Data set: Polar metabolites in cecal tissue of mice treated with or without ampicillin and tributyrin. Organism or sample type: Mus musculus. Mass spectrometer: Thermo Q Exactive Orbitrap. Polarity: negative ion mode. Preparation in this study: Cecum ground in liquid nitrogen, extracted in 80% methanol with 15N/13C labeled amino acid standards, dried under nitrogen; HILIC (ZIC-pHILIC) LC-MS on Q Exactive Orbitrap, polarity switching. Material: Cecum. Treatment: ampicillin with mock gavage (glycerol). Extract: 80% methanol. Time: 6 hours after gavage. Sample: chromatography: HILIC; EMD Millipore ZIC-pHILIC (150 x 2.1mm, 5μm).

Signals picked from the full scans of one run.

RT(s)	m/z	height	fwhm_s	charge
1595	142.051	4.3e4	88	-
1599	130.984	1.0e5	26	-
1603	126.031	1.5e5	72	-
1603	118.051	7.8e4	86	-
1603	112.023	7.2e4	144	-
1603	130.051	6.9e4	249	-
1603	60.977	4.2e4	40	-
1605	200.965	4.3e4	251	-
1605	135.031	3.7e4	68	-
1609	112.052	1.3e5	10	-
1609	94.993	6.3e4	273	-
1609	73.008	5.5e4	6	-
1611	134.047	3.7e5	795	1
1613	98.025	8.5e4	44	-
1615	338.197	6.6e4	18	1
1619	61.008	3.3e4	10	-
1623	152.978	5.1e4	60	-
1623	123.056	4.0e4	172	-
1625	149.994	4.8e4	18	-
1627	103.040	9.0e4	24	-
1627	111.000	4.5e4	20	-
1627	145.052	3.9e4	8	-
1629	61.008	4.8e4	12	-
1633	90.010	8.4e4	22	-
1637	88.040	1.4e5	28	-
1639	190.955	4.2e4	102	-
1641	61.008	5.7e4	12	-
1643	60.977	6.2e4	18	-
1645	73.007	9.6e4	38	-
1647	61.008	6.5e4	12	-
1647	142.051	3.5e4	52	-
1649	112.052	3.0e5	36	-
1649	206.929	4.4e4	92	-
1655	149.994	4.5e4	6	-
1657	73.008	1.0e5	24	-
1657	172.958	9.8e4	109	-
1659	125.900	3.5e4	26	-
1661	61.008	4.9e4	8	-
1663	60.977	8.2e4	20	-
1665	149.994	4.7e4	10	-
1665	151.040	4.0e4	76	-
1667	61.008	8.7e4	10	-
1671	114.936	7.5e4	44	-
1673	73.008	1.2e5	14	-
1681	123.902	9.5e4	92	-
1685	149.994	4.6e4	6	-
1689	60.978	6.5e4	10	-
1689	204.913	5.5e4	99	-
1691	136.052	7.2e4	22	-
1691	107.044	6.3e4	12	-
1691	131.036	5.4e4	18	-
1691	122.036	5.1e4	6	-
1691	133.052	4.9e4	12	-
1691	149.994	4.5e4	12	-
1691	124.052	4.5e4	28	-
1693	61.008	1.2e5	10	-
1697	60.977	1.1e5	30	-
1697	130.041	5.9e4	18	-
1697	157.052	4.6e4	12	-
1697	108.020	4.4e4	14	-
1699	73.008	1.5e5	10	-
1701	88.040	3.8e5	54	-
1701	61.008	1.2e5	8	-
1703	109.041	3.1e5	561	-
1703	132.057	1.6e5	20	-
1703	145.052	1.6e5	8	-
1703	91.030	9.0e4	22	-
1703	65.014	7.8e4	6	-
1703	82.030	7.7e4	26	-
1703	122.036	6.9e4	8	-
1703	150.067	6.3e4	18	-
1703	148.052	5.9e4	18	-
1703	107.025	5.7e4	20	-
1703	171.067	5.0e4	20	-
1703	186.078	4.3e4	18	-
1707	61.009	1.1e5	6	-
1708	91.030	4.0e4	8	-
1710	60.977	1.4e5	16	-
1712	114.056	4.3e4	46	-
1712	111.009	3.4e4	24	-
1716	73.008	1.7e5	14	-
1718	80.012	4.7e4	105	-
1720	60.931	4.2e4	8	-
1722	61.008	1.1e5	6	-
1724	149.994	5.7e4	28	-
1726	103.999	9.4e4	175	-
1728	61.008	1.2e5	12	-
1728	114.936	5.5e4	16	-
1730	145.052	1.2e5	8	-
1730	91.030	7.6e4	6	-
1730	121.052	6.2e4	10	-
1730	107.044	6.1e4	10	-
1730	124.052	5.5e4	10	-
1730	133.052	5.2e4	8	-
1730	130.041	4.6e4	6	-
1730	65.014	4.6e4	22	-
1730	111.009	4.1e4	65	-
1730	108.020	3.4e4	8	-
1732	99.009	3.4e4	32	-
1734	60.978	7.8e4	12	-
1734	114.936	6.4e4	8	-
1736	135.971	4.6e4	36	-
1738	60.977	1.4e5	43	-
1738	60.931	3.4e4	20	-
1740	60.962	3.4e4	22	-
1742	73.008	1.9e5	39	-
1742	105.046	4.5e4	8	-
1742	114.020	3.4e4	24	-
1744	109.041	3.3e5	26	1
1744	132.057	2.0e5	10	-
1744	145.052	1.6e5	8	-
1744	110.036	1.5e5	12	-
1744	61.008	1.5e5	10	-
1744	92.026	1.0e5	10	-
1744	121.052	1.0e5	8	-
1744	91.030	9.8e4	6	-
1744	134.036	9.0e4	10	-
1744	120.057	8.8e4	8	-
1744	82.030	8.6e4	12	-
1744	136.052	7.4e4	12	-
1744	133.052	7.3e4	8	-
1744	130.041	6.7e4	10	-
1744	148.052	6.4e4	10	-
1744	157.052	6.4e4	10	-
1744	150.067	6.2e4	10	-
1744	159.067	6.1e4	8	-
1744	171.067	6.0e4	10	-
1744	131.036	5.6e4	10	-
1744	122.036	5.4e4	8	-
1744	107.025	5.3e4	10	-
1744	118.041	5.2e4	10	-
1744	108.020	5.2e4	8	-
1744	147.068	5.2e4	12	-
1744	163.063	5.1e4	8	-
1744	60.979	5.1e4	8	-
1744	134.072	4.8e4	8	-
1744	138.067	4.7e4	14	-
1744	96.057	4.3e4	10	-
1744	186.078	4.2e4	8	-
1744	137.036	4.1e4	10	-
1744	108.057	4.0e4	12	-
1744	149.047	3.4e4	8	-
1744	98.036	3.4e4	8	-
1748	61.008	1.3e5	10	-
1750	114.936	8.3e4	10	-
1752	60.978	1.0e5	8	-
1754	112.986	1.6e5	16	-
1754	149.994	7.1e4	36	-
1754	60.931	4.4e4	26	-
1754	61.024	3.7e4	41	-
1756	65.998	9.5e4	6	-
1758	73.009	1.2e5	8	-
1760	61.008	1.4e5	8	-
1762	91.030	4.0e4	6	-
1764	114.936	1.1e5	12	-
1768	102.056	1.8e5	111	-
1768	60.978	1.4e5	12	-
1772	114.936	1.0e5	24	-
1774	61.007	7.1e4	6	-
1774	60.962	3.9e4	26	-
1776	91.022	5.0e4	57	-
1780	132.057	1.1e5	10	-
1780	145.052	9.6e4	8	-
1780	91.030	5.9e4	6	-
1780	130.041	4.0e4	8	-
1780	108.020	3.6e4	8	-
1784	73.008	1.6e5	16	-
1787	60.979	8.8e4	8	-
1789	61.008	1.6e5	18	-
1791	65.998	5.8e4	34	-
1793	135.945	1.2e5	107	-
1793	60.962	3.5e4	20	-
